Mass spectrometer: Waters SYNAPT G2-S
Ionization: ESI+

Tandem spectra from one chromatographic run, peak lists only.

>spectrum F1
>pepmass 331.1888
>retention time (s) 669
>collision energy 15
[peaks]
57.055/157
65.035/150
81.059/376
81.066/144
84.075/246
105.064/267
112.067/280
113.093/322
118.023/322
125.097/393
125.101/269
126.103/171
161.046/301
171.102/274
172.024/198
188.095/212
203.222/192
205.116/178
209.114/240
224.079/171
237.115/171
242.097/821
242.143/958
282.082/205
291.116/999
293.149/363
306.159/287
313.968/253

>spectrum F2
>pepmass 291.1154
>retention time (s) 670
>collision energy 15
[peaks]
77.033/141
84.039/34
93.064/37
104.993/39
125.049/90
125.099/999
126.103/239
138.046/74
147.001/53
155.112/78
171.105/33
172.038/41
189.041/80
189.046/212
216.054/41
235.009/49
235.131/35
240.085/86
261.186/121
273.039/31
284.129/29
291.118/530

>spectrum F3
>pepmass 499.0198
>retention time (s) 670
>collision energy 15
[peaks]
99.062/122
106.072/362
137.073/418
151.103/173
172.139/245
174.080/189
190.056/234
209.111/106
218.097/134
220.794/127
248.152/100
259.118/110
277.134/100
278.152/106
303.150/284
306.117/262
360.038/290
388.150/115
401.151/267
417.202/245
421.330/134
440.188/909
440.764/122
441.168/239
443.169/317
443.188/161
444.167/552
444.189/999

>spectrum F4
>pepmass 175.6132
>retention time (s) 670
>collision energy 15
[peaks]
93.057/999
123.047/423
135.114/461
149.607/653

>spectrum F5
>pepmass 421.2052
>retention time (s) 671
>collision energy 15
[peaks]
139.065/430
142.952/163
157.056/166
169.093/301
173.042/662
186.158/210
191.050/229
196.115/173
197.112/179
199.022/195
207.100/179
217.036/163
223.872/248
224.109/295
294.128/201
307.170/370
329.293/276
343.015/166
354.765/217
355.240/239
355.806/223
362.139/999
363.130/185
363.139/487
364.142/260
399.029/173
403.812/192
416.365/295

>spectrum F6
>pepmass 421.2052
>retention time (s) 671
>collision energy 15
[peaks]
121.057/214
139.089/167
165.007/203
167.063/304
167.085/319
169.075/228
196.119/243
197.090/127
222.113/221
224.109/247
224.115/209
242.913/130
321.121/170
328.083/145
332.317/188
336.670/203
341.221/156
341.258/156
362.135/999
362.158/178
363.129/308
363.138/211
364.142/356
364.665/149
367.931/359
386.825/236
388.060/217
390.193/330

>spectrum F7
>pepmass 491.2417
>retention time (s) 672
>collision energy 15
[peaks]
75.067/18
138.082/28
153.105/20
163.102/67
189.044/19
191.091/68
192.124/21
241.072/22
248.150/20
249.063/26
276.069/36
276.141/33
288.105/23
294.146/149
295.149/53
312.162/35
386.172/24
388.172/31
414.163/42
415.114/21
432.172/999
433.175/230
434.160/20
434.176/83
435.177/40
442.121/26
469.263/22
491.243/357

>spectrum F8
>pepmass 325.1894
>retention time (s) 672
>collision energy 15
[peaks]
93.065/28
109.091/49
121.093/30
125.084/40
130.063/32
133.089/34
135.073/63
138.081/32
144.068/30
148.002/34
150.087/35
150.836/33
154.075/34
157.093/51
162.079/44
181.059/51
187.035/33
209.079/28
210.133/59
222.135/53
238.128/128
257.753/54
266.120/999
267.125/241
267.150/28
308.352/31
316.098/33
316.661/30

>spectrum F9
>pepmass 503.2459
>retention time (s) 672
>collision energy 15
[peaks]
109.068/79
110.089/81
135.004/106
151.110/150
173.012/99
203.093/99
219.132/117
228.247/79
235.097/85
258.053/85
298.118/146
304.780/164
306.158/100
324.152/79
332.302/137
372.131/121
402.177/153
403.153/103
403.237/124
420.941/175
425.670/306
437.096/99
444.181/999
445.177/328
458.065/97
465.940/249
491.797/180
503.243/187

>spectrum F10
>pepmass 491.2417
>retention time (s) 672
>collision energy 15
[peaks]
115.044/15
121.095/18
135.107/16
145.090/28
149.087/27
153.103/15
162.115/18
163.101/54
173.087/20
191.050/19
191.093/61
218.102/21
220.089/21
237.095/32
258.130/17
266.156/42
276.140/60
294.149/179
295.153/32
386.165/18
386.173/28
414.163/95
415.178/16
431.160/18
432.173/999
433.177/284
434.169/37
491.243/334

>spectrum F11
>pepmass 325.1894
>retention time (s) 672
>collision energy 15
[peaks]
81.065/75
105.064/176
111.073/90
123.072/64
146.019/64
146.088/101
148.085/70
149.084/66
154.041/80
167.058/63
168.087/57
177.120/63
181.059/119
182.106/67
183.074/80
187.028/54
192.087/76
210.099/58
222.133/70
238.122/112
238.130/105
266.120/999
267.124/365
268.125/92
268.137/92
277.134/58
311.143/63
325.187/572

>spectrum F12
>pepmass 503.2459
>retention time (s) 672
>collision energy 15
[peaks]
109.095/87
137.060/112
137.063/46
159.132/53
175.065/90
175.139/94
191.106/46
219.131/44
224.056/84
234.135/87
236.157/60
255.070/50
281.129/56
295.117/67
307.154/57
308.113/56
346.109/99
387.044/82
388.150/56
430.160/47
444.174/999
445.167/185
445.185/64
446.173/179
447.152/49
447.195/87
448.163/93
503.250/230

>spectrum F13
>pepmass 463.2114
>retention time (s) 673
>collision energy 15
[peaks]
56.983/68
97.030/77
99.038/110
102.047/110
111.072/80
138.002/67
148.848/92
153.079/159
180.094/88
189.043/80
197.138/107
238.119/92
266.118/232
267.126/125
270.279/82
282.111/66
301.781/71
302.153/79
308.258/67
315.301/103
326.779/163
334.948/70
350.056/121
404.143/999
405.142/237
405.153/86
415.435/83
463.210/230

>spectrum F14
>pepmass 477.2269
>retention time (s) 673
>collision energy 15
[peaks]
95.077/201
144.969/115
149.086/484
158.015/118
159.966/128
178.109/167
193.115/152
200.191/263
223.098/123
224.838/115
264.101/118
280.133/446
281.136/214
307.145/142
360.032/182
372.152/310
393.256/123
400.155/287
418.155/597
418.165/999
419.071/214
419.156/244
419.167/271
420.155/150
421.142/199
432.145/130
477.224/687
477.231/315

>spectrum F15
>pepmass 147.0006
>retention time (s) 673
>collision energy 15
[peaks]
53.839/726
67.559/999

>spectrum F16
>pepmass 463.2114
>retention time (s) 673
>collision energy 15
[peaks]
105.058/43
111.074/59
119.079/68
121.092/48
128.062/71
135.070/51
171.069/46
220.121/42
231.053/117
236.113/134
238.124/51
238.133/97
264.792/224
266.116/89
266.123/45
285.130/56
292.135/52
311.690/46
369.132/49
388.150/162
404.145/999
404.219/43
405.148/440
406.141/110
418.159/52
435.244/46
463.205/167
463.214/414

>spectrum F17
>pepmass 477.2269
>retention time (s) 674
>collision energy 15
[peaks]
107.079/114
148.097/48
151.105/44
176.097/67
178.108/39
206.101/48
208.123/43
208.140/99
218.137/107
224.115/110
226.117/83
234.133/124
250.121/83
280.135/329
281.134/52
282.116/160
282.143/72
305.827/79
357.219/57
361.298/117
400.151/75
401.158/122
402.149/83
410.124/137
418.159/999
419.163/301
420.148/52
477.224/394

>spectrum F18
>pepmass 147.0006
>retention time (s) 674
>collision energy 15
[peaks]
115.102/562
134.088/999

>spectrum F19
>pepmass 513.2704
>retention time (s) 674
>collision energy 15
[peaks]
85.938/101
204.124/167
214.107/107
237.829/143
262.795/217
267.860/137
271.830/105
276.818/112
280.090/117
288.182/241
305.243/155
317.169/110
320.828/217
320.844/199
321.028/125
371.130/129
390.017/160
405.820/155
413.505/119
414.062/107
418.197/153
453.169/203
454.202/388
454.211/243
455.186/999
455.207/123
456.190/346
457.208/134

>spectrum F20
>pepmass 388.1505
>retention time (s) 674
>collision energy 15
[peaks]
79.004/257
97.096/265
105.063/310
119.079/265
137.085/515
139.075/235
176.102/242
182.106/257
183.935/333
187.028/401
203.066/280
222.134/764
223.134/477
244.045/371
249.138/363
269.119/280
291.153/726
301.086/386
318.250/288
326.936/280
328.156/371
332.125/469
342.017/265
346.277/272
347.157/394
374.174/325
374.958/250
388.148/999

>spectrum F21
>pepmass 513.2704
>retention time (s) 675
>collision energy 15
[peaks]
104.964/75
112.066/94
135.108/92
147.110/207
176.127/92
177.136/154
180.987/72
189.124/94
194.944/91
261.180/86
307.181/262
335.180/88
390.039/89
400.712/70
425.145/84
428.197/94
454.203/999
455.186/767
455.207/282
456.171/70
456.207/97
460.870/101
470.937/98
473.186/75
475.130/101
485.192/130
513.263/288
513.277/89

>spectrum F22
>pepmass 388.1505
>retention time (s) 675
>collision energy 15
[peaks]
84.076/218
84.116/126
97.095/117
110.096/209
112.068/243
119.078/230
123.098/151
131.064/109
146.088/230
149.084/352
165.077/180
190.905/427
206.103/172
215.054/113
222.130/110
222.136/375
223.134/331
249.141/96
250.127/222
251.164/440
267.148/222
271.091/121
304.871/147
308.150/147
333.155/235
361.352/105
388.145/600
388.155/999

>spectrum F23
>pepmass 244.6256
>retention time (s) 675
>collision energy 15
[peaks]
70.977/829
74.877/329
78.980/181
84.933/202
85.101/234
91.047/340
98.998/159
112.981/414
120.932/521
121.060/361
121.074/468
121.916/149
150.082/159
164.058/223
164.938/202
166.107/648
188.924/340
189.048/999
190.051/298
208.837/213
219.149/287
223.912/234
224.857/457
228.024/733
231.812/276
232.741/181
238.736/457

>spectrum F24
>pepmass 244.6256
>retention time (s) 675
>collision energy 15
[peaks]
77.034/452
99.056/389
123.074/500
138.118/555
146.084/236
149.052/347
163.089/999
190.043/236
200.109/638
207.787/971
208.193/234
229.028/444
238.824/416
238.885/387

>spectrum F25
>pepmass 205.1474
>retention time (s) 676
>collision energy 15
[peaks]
53.014/204
59.983/198
68.036/281
70.909/926
79.893/250
95.042/562
96.075/749
96.973/708
98.090/531
102.957/437
109.018/458
117.131/270
122.048/302
123.075/624
124.950/552
128.156/208
130.024/500
133.090/333
154.193/437
158.176/333
161.088/375
166.075/677
166.899/250
168.164/260
181.859/999
184.085/437
189.043/207
199.977/541

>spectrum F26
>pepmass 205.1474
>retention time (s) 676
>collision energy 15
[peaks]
58.062/342
79.935/183
93.063/150
136.030/214
143.108/488
145.152/671
147.089/999
149.051/153
160.066/397
165.066/404
172.005/145
174.216/137
178.074/151
180.086/114
192.977/198

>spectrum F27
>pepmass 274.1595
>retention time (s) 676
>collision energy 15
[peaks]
78.979/375
81.062/384
83.080/317
91.049/327
93.064/403
127.113/336
129.921/546
143.109/316
146.077/596
147.966/778
153.899/596
158.166/634
180.038/403
191.882/999
192.965/720
194.065/490
194.953/720
195.051/336
196.056/394
197.082/365
207.104/336
226.904/327
232.980/326
234.095/327
245.087/336
251.118/317
263.069/778
267.800/346

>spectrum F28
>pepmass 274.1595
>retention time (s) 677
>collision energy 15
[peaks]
67.051/308
77.035/433
93.062/446
99.062/510
125.075/808
126.084/999
144.104/298
152.061/521
155.084/404
156.946/351
164.953/404
165.099/361
166.071/340
178.109/414
182.070/287
185.062/765
206.107/563
210.081/404
216.097/531
219.924/351
224.076/308
228.283/563
234.095/436
236.106/393
237.111/393
253.107/351
263.159/478
264.121/489

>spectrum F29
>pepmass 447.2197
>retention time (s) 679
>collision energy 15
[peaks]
112.065/21
119.076/20
121.093/23
137.061/30
137.066/22
137.087/38
137.105/24
143.109/22
164.095/36
165.080/146
166.083/26
183.091/21
193.119/34
194.105/35
222.134/417
223.137/84
249.136/42
249.143/63
250.122/38
250.147/58
267.154/20
268.134/48
274.922/19
387.166/183
388.150/999
389.153/296
390.150/61
447.220/142

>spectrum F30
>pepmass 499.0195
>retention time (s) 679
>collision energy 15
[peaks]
99.061/295
112.068/269
124.065/199
124.070/208
239.128/178
275.155/286
298.085/247
331.313/130
365.798/317
369.419/186
372.016/390
372.367/286
374.252/221
385.120/139
388.142/130
399.077/152
440.187/999
441.169/230
441.178/345
441.205/143
443.156/130
444.167/336
444.176/266
444.183/322
444.196/155
451.440/152
456.166/152
493.832/191

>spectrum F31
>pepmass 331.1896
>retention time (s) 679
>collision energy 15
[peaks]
78.978/327
84.074/374
100.068/420
112.068/280
122.089/243
125.101/999
126.081/598
131.043/420
149.002/504
153.103/186
167.118/420
169.102/411
171.103/411
171.958/290
177.079/355
181.132/224
189.112/252
190.109/392
202.107/234
212.110/280
239.124/215
254.112/504
262.107/234
272.121/813
289.708/196
293.164/234
312.687/308
324.161/346

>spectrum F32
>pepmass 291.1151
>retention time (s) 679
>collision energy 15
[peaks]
81.067/33
84.075/35
94.066/97
109.056/62
125.098/999
126.102/97
127.070/68
134.084/79
147.000/89
159.036/68
171.035/46
171.097/76
171.103/38
174.025/31
187.026/58
189.040/37
189.046/57
192.964/37
194.223/45
195.138/97
221.109/83
232.086/72
236.082/40
248.144/37
249.079/75
263.055/50
266.159/64
291.115/528

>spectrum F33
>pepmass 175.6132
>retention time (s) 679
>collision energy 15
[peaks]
108.850/422
110.059/466
136.635/999

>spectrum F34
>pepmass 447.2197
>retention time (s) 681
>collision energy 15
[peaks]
78.980/21
97.095/35
135.092/20
136.102/38
137.060/35
137.085/51
138.086/22
146.086/24
164.095/29
164.100/20
165.079/131
193.120/37
194.104/28
222.132/438
223.137/74
242.068/21
249.141/68
250.145/22
268.134/23
387.165/283
388.151/999
388.169/172
389.149/234
390.126/42
390.147/82
435.898/21
447.215/173
447.223/84

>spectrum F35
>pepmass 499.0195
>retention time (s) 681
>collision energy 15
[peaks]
94.058/154
111.060/128
112.068/250
118.023/494
132.067/160
148.063/167
151.106/436
161.073/109
167.079/114
168.092/180
191.105/180
207.100/724
214.117/276
222.132/455
234.102/141
298.091/186
302.163/160
306.144/192
343.158/289
355.003/173
440.137/366
440.186/565
440.196/260
441.184/192
442.189/333
444.170/999
444.183/495
444.203/301

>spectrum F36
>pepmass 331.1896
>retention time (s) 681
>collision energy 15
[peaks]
69.067/223
108.075/115
125.101/999
139.960/194
141.102/288
146.104/129
159.086/295
160.069/129
171.138/137
172.009/101
179.103/352
198.087/187
199.078/438
207.017/115
217.108/481
224.113/115
231.062/201
243.089/481
272.211/172
274.014/144
291.115/172
291.122/365
301.149/352
313.159/352
320.163/266

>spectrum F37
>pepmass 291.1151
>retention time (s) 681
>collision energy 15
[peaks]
78.979/59
87.040/45
109.056/30
117.051/38
120.988/43
125.099/999
126.105/140
136.067/36
141.024/89
147.002/77
149.106/32
171.100/204
171.106/38
187.026/132
188.031/122
189.049/178
190.047/32
195.070/79
206.106/43
216.048/47
234.095/34
245.113/61
267.058/67
291.116/200

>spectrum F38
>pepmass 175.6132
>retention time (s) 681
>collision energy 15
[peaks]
78.979/386
116.098/333
145.421/183
158.050/999

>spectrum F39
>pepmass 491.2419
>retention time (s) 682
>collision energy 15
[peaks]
107.078/18
145.091/21
147.070/25
153.101/29
163.100/20
191.090/39
191.095/28
209.100/19
219.085/25
224.079/20
236.107/27
238.077/24
256.087/22
266.154/33
267.155/23
294.149/229
295.154/18
312.157/34
313.159/43
320.066/21
341.158/24
386.169/70
395.865/28
414.168/31
432.172/999
433.175/303
434.179/65
491.241/246

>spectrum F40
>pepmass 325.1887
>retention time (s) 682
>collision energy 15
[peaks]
93.063/82
101.001/85
121.057/61
125.101/72
126.045/58
147.002/112
153.082/154
163.057/65
164.095/58
182.069/100
192.089/65
192.124/81
206.101/55
210.095/69
223.128/57
225.800/68
238.069/65
238.127/458
244.304/51
265.134/64
266.119/999
267.122/337
267.146/66
268.136/76
282.056/58
292.138/171
313.109/103
325.187/116

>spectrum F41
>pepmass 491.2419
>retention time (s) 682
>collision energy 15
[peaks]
110.053/30
162.080/27
163.098/46
163.104/89
176.132/39
191.092/52
206.774/30
220.119/44
223.127/42
224.078/41
232.120/27
266.158/68
276.144/33
294.148/173
312.158/38
386.175/29
390.177/28
414.168/56
415.167/35
431.160/45
432.172/999
433.176/254
434.013/50
450.671/46
466.570/33
471.120/30
476.333/27
491.241/644

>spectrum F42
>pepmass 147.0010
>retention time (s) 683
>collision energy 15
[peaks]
50.997/652
62.068/449
69.997/387
70.964/469
107.889/326
124.009/999
132.094/979

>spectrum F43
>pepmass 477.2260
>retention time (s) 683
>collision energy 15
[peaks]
112.034/70
123.069/89
133.092/75
150.082/103
168.086/42
178.115/112
222.095/55
229.215/51
230.291/54
236.053/51
257.211/52
262.124/51
278.117/46
280.130/41
282.110/75
287.352/62
294.150/55
315.182/46
385.854/65
403.070/41
418.156/999
419.156/84
420.154/86
427.113/56
452.826/50
456.288/97
477.223/79
477.232/169

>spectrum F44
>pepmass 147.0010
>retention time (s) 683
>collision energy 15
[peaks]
63.079/999

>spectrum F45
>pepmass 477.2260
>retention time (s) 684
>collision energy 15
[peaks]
69.029/160
81.065/198
121.093/92
146.108/198
178.107/139
193.119/130
194.103/98
224.082/98
234.137/169
252.144/192
254.120/137
257.137/115
275.000/89
280.134/726
281.138/115
361.680/331
401.153/112
418.121/154
418.158/832
418.170/559
419.154/189
419.165/202
420.156/167
420.165/86
440.454/195
451.181/118
462.194/80
477.230/999

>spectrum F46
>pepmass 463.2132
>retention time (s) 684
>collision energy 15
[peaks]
95.043/229
107.076/187
111.073/126
112.075/669
125.089/253
128.059/201
136.007/177
163.067/201
176.093/173
178.114/122
210.099/211
221.119/135
221.126/203
222.046/155
224.078/155
242.029/220
259.051/131
266.120/613
293.131/183
344.089/122
404.149/834
405.142/267
405.151/136
430.120/159
449.300/328
449.544/173
463.211/999
463.218/398

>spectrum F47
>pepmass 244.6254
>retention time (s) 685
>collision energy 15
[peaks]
51.932/442
63.020/557
85.899/639
92.972/884
93.064/311
109.861/541
125.065/438
125.896/262
128.018/802
143.107/541
148.100/278
157.027/999
161.842/458
162.029/246
163.949/606
173.001/753
181.987/491
202.847/246
205.954/442
209.247/311
224.069/311
239.023/426
241.218/655

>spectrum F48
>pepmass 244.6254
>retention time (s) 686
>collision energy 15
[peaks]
116.001/235
131.062/999
164.936/578
180.087/480
190.039/206
207.019/147
241.201/656

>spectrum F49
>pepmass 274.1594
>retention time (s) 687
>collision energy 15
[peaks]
77.033/781
87.975/317
93.064/443
94.067/232
104.931/324
107.920/317
110.976/289
123.070/471
133.092/317
141.989/352
171.021/225
182.093/464
188.034/436
194.069/999
195.049/274
198.240/387
207.096/289
207.110/415
218.109/647
228.808/387
232.260/274
243.954/289
244.043/345
247.820/239
252.101/622
252.108/476
253.109/302
263.164/591

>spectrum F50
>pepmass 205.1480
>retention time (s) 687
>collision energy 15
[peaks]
77.033/311
93.067/410
103.045/344
117.130/999
121.058/950
122.047/475
138.085/818
149.069/295
150.079/835
190.045/475
191.056/377
195.100/819

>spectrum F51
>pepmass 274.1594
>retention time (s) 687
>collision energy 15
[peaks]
77.033/350
79.047/482
111.076/317
112.997/353
121.056/752
124.067/410
126.085/729
140.030/540
146.078/282
147.830/658
149.090/470
161.068/388
166.077/423
167.060/329
167.078/259
168.090/447
175.089/494
177.132/999
180.094/259
184.066/658
187.956/247
189.049/542
206.102/467
206.107/285
215.092/282
252.102/510
252.108/409
253.112/388
